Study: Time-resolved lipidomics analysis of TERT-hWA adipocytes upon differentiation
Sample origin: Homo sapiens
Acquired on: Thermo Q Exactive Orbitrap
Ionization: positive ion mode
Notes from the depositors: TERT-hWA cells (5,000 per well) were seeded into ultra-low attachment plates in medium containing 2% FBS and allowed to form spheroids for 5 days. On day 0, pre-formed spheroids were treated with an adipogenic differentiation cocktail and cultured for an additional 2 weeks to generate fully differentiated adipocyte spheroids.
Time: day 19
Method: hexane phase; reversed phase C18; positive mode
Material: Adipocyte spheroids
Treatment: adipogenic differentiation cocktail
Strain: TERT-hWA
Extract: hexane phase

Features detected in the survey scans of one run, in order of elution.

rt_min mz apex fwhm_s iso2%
13.02 337.235 3.4e4 30 -
13.02 371.885 3.2e4 49 -
13.07 417.377 4.6e4 51 -
13.07 591.402 3.5e4 35 -
13.11 666.567 1.0e5 24 -
13.11 671.522 7.0e4 22 -
13.11 335.175 4.0e4 171 -
13.11 385.154 3.8e4 35 -
13.11 286.201 3.3e4 22 -
13.11 497.259 2.9e4 19 -
13.16 672.525 5.6e4 48 -
13.16 698.594 4.3e4 13 -
13.16 258.207 3.7e4 24 -
13.20 640.552 2.1e5 22 -
13.20 351.099 1.7e5 190 -
13.20 645.507 1.5e5 19 -
13.20 394.301 5.5e4 185 -
13.20 661.481 5.5e4 16 -
13.20 305.252 4.0e4 67 -
13.20 399.178 3.9e4 147 -
13.20 258.170 3.6e4 46 -
13.25 668.583 7.1e4 13 -
13.25 436.858 4.1e4 30 -
13.25 553.199 3.4e4 24 -
13.25 290.196 3.0e4 16 -
13.29 596.609 1.5e5 19 -
13.29 659.501 1.2e5 13 -
13.29 349.060 5.1e4 182 -
13.29 448.351 4.1e4 102 -
13.34 652.672 1.6e5 16 -
13.34 638.656 1.6e5 24 -
13.34 624.641 7.8e4 24 -
13.34 399.308 3.8e4 24 -
13.34 422.290 3.3e4 16 -
13.38 818.189 1.4e5 21 68
13.38 640.587 1.3e5 16 -
13.38 415.273 7.2e4 182 -
13.38 339.289 5.4e4 19 -
13.38 283.151 3.8e4 171 -
13.38 409.272 3.7e4 158 -
13.38 253.142 3.0e4 19 -
13.43 529.462 5.7e4 35 -
13.43 285.243 3.4e4 21 -
13.47 813.658 1.4e5 19 -
13.47 332.206 4.0e4 190 -
13.47 567.892 3.5e4 65 -
13.52 469.329 8.0e4 182 -
13.52 495.834 5.8e4 605 -
13.52 269.074 4.6e4 67 -
13.52 502.520 4.4e4 13 -
13.52 787.642 4.2e4 11 -
13.52 311.147 3.8e4 35 -
13.52 285.131 3.7e4 43 -
13.56 607.470 1.5e5 13 -
13.56 330.300 4.1e4 105 -
13.56 316.212 3.4e4 48 -
13.60 331.223 5.1e4 190 -
13.60 332.916 4.7e4 193 -
13.60 400.903 3.9e4 56 -
13.60 439.872 3.8e4 29 -
13.60 421.889 3.6e4 27 -
13.65 726.286 1.4e5 13 45
13.65 806.686 6.4e4 43 -
13.65 811.642 5.2e4 29 -
13.65 563.822 5.1e4 584 -
13.65 269.136 4.9e4 179 -
13.65 476.906 4.2e4 316 -
13.65 313.235 4.1e4 48 -
13.65 267.120 4.0e4 43 -
13.69 271.033 5.7e4 48 -
13.69 434.781 4.8e4 46 -
13.69 429.261 4.6e4 56 -
13.69 391.107 4.5e4 177 -
13.69 308.207 4.2e4 46 -
13.69 399.178 4.1e4 19 -
13.69 271.227 4.0e4 174 -
13.69 468.890 3.1e4 19 -
13.74 604.790 5.1e4 185 -
13.74 337.235 4.0e4 16 -
13.78 704.581 9.7e4 11 -
13.78 735.553 6.7e4 13 -
13.83 706.599 1.9e5 48 -
13.83 711.553 1.4e5 21 -
13.83 730.599 9.7e4 13 -
13.83 764.676 5.2e4 21 -
13.83 832.702 4.1e4 21 -
13.83 272.945 3.9e4 620 -
13.83 283.226 3.5e4 43 -
13.87 771.610 1.8e5 27 -
13.87 786.573 1.1e5 11 -
13.87 840.677 7.9e4 11 -
13.87 797.627 6.7e4 19 -
13.87 448.291 4.4e4 64 -
13.87 352.233 3.8e4 198 -
13.92 654.493 2.5e5 13 -
13.92 549.472 1.6e5 13 -
13.92 659.568 1.6e5 16 -
13.92 794.688 7.9e4 16 -
13.92 560.422 7.7e4 30 -
13.92 792.673 7.6e4 13 -
